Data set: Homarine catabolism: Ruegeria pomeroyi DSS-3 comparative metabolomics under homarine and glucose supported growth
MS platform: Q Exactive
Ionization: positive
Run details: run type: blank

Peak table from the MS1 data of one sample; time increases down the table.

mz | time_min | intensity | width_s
116.0822 | 0.14 | 8.1e4 | 7
154.0974 | 0.14 | 8.0e4 | 5
170.0925 | 0.14 | 7.9e4 | 5
143.0816 | 0.14 | 7.8e4 | 7
103.0507 | 0.14 | 7.6e4 | 5
151.0979 | 0.14 | 7.3e4 | 5
144.0769 | 0.14 | 7.2e4 | 9
131.0817 | 0.14 | 7.2e4 | 5
127.0616 | 0.14 | 7.1e4 | 10
139.0978 | 0.14 | 6.8e4 | 5
156.1133 | 0.14 | 6.3e4 | 5
109.0764 | 0.14 | 6.3e4 | 22
139.0503 | 0.14 | 6.1e4 | 5
130.0976 | 0.14 | 6.1e4 | 5
103.0870 | 0.14 | 6.0e4 | 13
136.0869 | 0.14 | 6.0e4 | 4
144.1383 | 0.14 | 5.7e4 | 18
152.0819 | 0.14 | 5.7e4 | 8
112.0760 | 0.14 | 5.6e4 | 7
163.0978 | 0.14 | 5.5e4 | 7
156.0768 | 0.14 | 5.3e4 | 8
132.1020 | 0.14 | 5.1e4 | 21
169.1085 | 0.14 | 5.0e4 | 7
332.2796 | 0.14 | 5.0e4 | 6
145.0973 | 0.14 | 4.7e4 | 10
360.3109 | 0.14 | 4.7e4 | 6
155.0928 | 0.14 | 4.3e4 | 6
182.0925 | 0.14 | 4.2e4 | 4
142.0612 | 0.14 | 4.0e4 | 5
154.0611 | 0.14 | 4.0e4 | 6
157.0610 | 0.14 | 3.8e4 | 3
245.0956 | 0.14 | 3.3e4 | 8
169.0722 | 0.14 | 3.0e4 | 14
70.0407 | 0.14 | 2.9e4 | 7
128.1072 | 0.14 | 2.6e4 | 6
204.1237 | 0.14 | 2.5e4 | 11
124.0395 | 0.14 | 2.2e4 | 13
88.0511 | 0.15 | 1.6e5 | 32
123.0555 | 0.15 | 1.5e5 | 10
130.0613 | 0.15 | 1.0e5 | 16
89.0716 | 0.15 | 8.2e4 | 9
162.0762 | 0.15 | 5.7e4 | 7
396.3951 | 0.15 | 4.7e4 | 6
76.0764 | 0.15 | 4.0e4 | 16
228.2323 | 0.15 | 2.4e4 | 8
94.0656 | 0.17 | 1.0e5 | 5
149.0136 | 0.17 | 3.1e4 | 17
98.9847 | 0.17 | 2.8e4 | 63
270.1482 | 0.17 | 2.4e4 | 28
520.3553 | 0.18 | 1.0e5 | 18
162.0088 | 0.18 | 1.8e4 | 49
312.2295 | 0.20 | 3.1e4 | 14
132.0769 | 0.20 | 1.5e4 | 41
257.1532 | 0.22 | 5.5e4 | 21
117.1138 | 0.22 | 2.3e4 | 9
275.1171 | 0.23 | 2.6e4 | 14
121.0888 | 0.23 | 1.8e4 | 8
151.0117 | 0.23 | 1.8e4 | 18
151.1230 | 0.23 | 1.5e4 | 58
145.0721 | 0.23 | 1.5e4 | 43
67.0424 | 0.25 | 3.5e4 | 62
165.1387 | 0.25 | 2.2e4 | 61
358.2012 | 0.25 | 2.1e4 | 10
133.0635 | 0.25 | 1.6e4 | 8
94.0657 | 0.27 | 1.5e5 | 33
95.0245 | 0.27 | 1.3e5 | 10
136.0216 | 0.27 | 1.2e5 | 34
296.0454 | 0.28 | 6.4e4 | 30
122.0603 | 0.28 | 2.2e4 | 52
94.0456 | 0.28 | 2.0e4 | 10
365.3162 | 0.28 | 1.5e4 | 57
309.0408 | 0.30 | 1.5e4 | 26
60.0582 | 0.32 | 7.0e4 | 13
358.2336 | 0.32 | 2.8e4 | 32
367.3320 | 0.32 | 1.7e4 | 56
184.8890 | 0.33 | 2.1e4 | 36
202.2167 | 0.33 | 1.6e4 | 59
130.0654 | 0.33 | 1.4e4 | 28
131.1625 | 0.35 | 1.8e4 | 23
164.9206 | 0.35 | 1.7e4 | 27
306.1811 | 0.35 | 1.6e4 | 61
708.5117 | 0.37 | 3.0e4 | 35
93.0452 | 0.37 | 2.9e4 | 62
428.2758 | 0.38 | 4.5e4 | 31
273.2537 | 0.38 | 3.4e4 | 24
198.1279 | 0.38 | 2.8e4 | 62
318.3003 | 0.38 | 1.5e4 | 32
136.0758 | 0.43 | 6.4e4 | 60
162.9071 | 0.43 | 1.8e4 | 56
199.1806 | 0.43 | 1.7e4 | 55
128.9536 | 0.45 | 1.2e5 | 16
60.0582 | 0.45 | 6.1e4 | 8
384.3585 | 0.45 | 3.1e4 | 62
88.1127 | 0.48 | 3.6e4 | 61
133.0636 | 0.48 | 2.5e4 | 15
212.0328 | 0.48 | 1.8e4 | 54
95.0609 | 0.50 | 1.2e5 | 34
89.1079 | 0.50 | 3.5e4 | 60
142.1170 | 0.50 | 1.5e4 | 44
123.1171 | 0.51 | 1.5e4 | 17
329.2798 | 0.56 | 2.8e4 | 62
128.9537 | 0.58 | 1.5e5 | 51
78.9563 | 0.58 | 2.2e4 | 59
168.1231 | 0.58 | 1.5e4 | 57
137.0822 | 0.61 | 5.0e4 | 8
136.0870 | 0.61 | 4.2e4 | 6
154.0975 | 0.61 | 4.0e4 | 5
141.0769 | 0.61 | 3.4e4 | 4
139.0969 | 0.61 | 2.7e4 | 4
155.0928 | 0.61 | 2.4e4 | 7
150.1026 | 0.61 | 1.8e4 | 14
166.0976 | 0.61 | 1.7e4 | 9
105.0451 | 0.63 | 5.4e4 | 27
94.0456 | 0.63 | 2.0e4 | 14
150.0914 | 0.63 | 1.9e4 | 59
167.1068 | 0.63 | 1.5e4 | 54
66.0346 | 0.64 | 3.3e4 | 65
140.0107 | 0.64 | 1.6e4 | 57
179.0638 | 0.64 | 1.5e4 | 57
475.2973 | 0.66 | 2.1e4 | 59
230.2479 | 0.67 | 5.9e4 | 66
420.3319 | 0.67 | 1.8e4 | 35
162.1278 | 0.67 | 1.8e4 | 61
162.1107 | 0.67 | 1.7e4 | 50
127.0728 | 0.71 | 5.7e4 | 24
144.9275 | 0.71 | 5.6e4 | 60
274.2741 | 0.71 | 4.1e4 | 64
189.1387 | 0.74 | 2.2e4 | 61
222.1125 | 0.76 | 1.7e4 | 50
158.0965 | 0.76 | 1.6e4 | 40
171.1380 | 0.79 | 2.5e4 | 40
156.1384 | 0.79 | 1.6e4 | 60
151.1311 | 0.80 | 3.3e4 | 63
270.1481 | 0.80 | 1.5e4 | 19
95.0245 | 0.82 | 1.6e5 | 35
133.0634 | 0.82 | 2.2e4 | 4
124.0871 | 0.84 | 5.6e4 | 32
244.2636 | 0.84 | 2.6e4 | 61
288.2896 | 0.84 | 2.3e4 | 61
65.0268 | 0.85 | 2.2e4 | 59
315.3007 | 0.87 | 3.1e4 | 62
144.0808 | 0.87 | 1.5e4 | 47
133.0635 | 0.90 | 2.6e4 | 12
132.0558 | 0.92 | 1.6e4 | 30
127.0729 | 0.93 | 5.8e4 | 13
193.0949 | 0.93 | 2.0e4 | 46
164.0669 | 0.95 | 3.2e4 | 63
680.4800 | 0.95 | 2.4e4 | 40
107.9672 | 0.95 | 2.3e4 | 59
400.8874 | 0.95 | 2.3e4 | 37
84.0580 | 0.95 | 2.3e4 | 59
316.1883 | 1.01 | 4.0e4 | 27
394.3526 | 1.01 | 1.7e4 | 58
62.9825 | 1.05 | 5.2e4 | 61
81.0454 | 1.06 | 1.1e5 | 7
332.1856 | 1.06 | 1.8e4 | 43
100.0874 | 1.06 | 1.5e4 | 12
133.0634 | 1.09 | 2.5e4 | 5
243.2068 | 1.09 | 2.5e4 | 61
445.1648 | 1.09 | 1.7e4 | 13
161.0962 | 1.11 | 5.0e4 | 59
190.0500 | 1.11 | 3.2e4 | 62
135.1017 | 1.11 | 1.5e4 | 56
538.1637 | 1.13 | 2.2e4 | 16
67.0298 | 1.13 | 1.6e4 | 58
336.3260 | 1.14 | 3.3e4 | 41
235.0806 | 1.14 | 2.8e4 | 46
193.1588 | 1.14 | 1.7e4 | 38
193.1336 | 1.16 | 2.8e4 | 11
188.1282 | 1.16 | 1.6e4 | 60
198.1853 | 1.17 | 3.4e4 | 65
158.1540 | 1.17 | 2.6e4 | 13
426.2154 | 1.19 | 6.4e4 | 6
240.1424 | 1.20 | 6.2e4 | 44
702.2131 | 1.20 | 6.1e4 | 5
643.3263 | 1.22 | 1.1e5 | 11
554.1761 | 1.22 | 8.0e4 | 5
536.1655 | 1.22 | 6.0e4 | 65
125.0824 | 1.22 | 4.5e4 | 29
694.3281 | 1.23 | 1.4e5 | 5
656.3487 | 1.23 | 1.2e5 | 6
453.2376 | 1.23 | 9.4e4 | 7
675.5069 | 1.23 | 9.0e4 | 9
252.1660 | 1.23 | 8.5e4 | 12
586.4160 | 1.23 | 7.2e4 | 6
468.3168 | 1.25 | 1.3e5 | 8
528.3741 | 1.26 | 1.5e5 | 11
672.4897 | 1.26 | 1.2e5 | 9
596.2918 | 1.26 | 1.2e5 | 14
564.7914 | 1.26 | 1.1e5 | 12
772.3956 | 1.26 | 8.6e4 | 8
460.2531 | 1.26 | 8.1e4 | 11
212.1435 | 1.26 | 5.8e4 | 18
127.0728 | 1.26 | 4.9e4 | 14
73.0403 | 1.28 | 1.6e5 | 67
410.2747 | 1.28 | 1.6e5 | 14
512.3799 | 1.28 | 1.5e5 | 11
64.0165 | 1.28 | 1.2e5 | 15
542.3895 | 1.28 | 1.1e5 | 14
506.3497 | 1.28 | 1.0e5 | 9
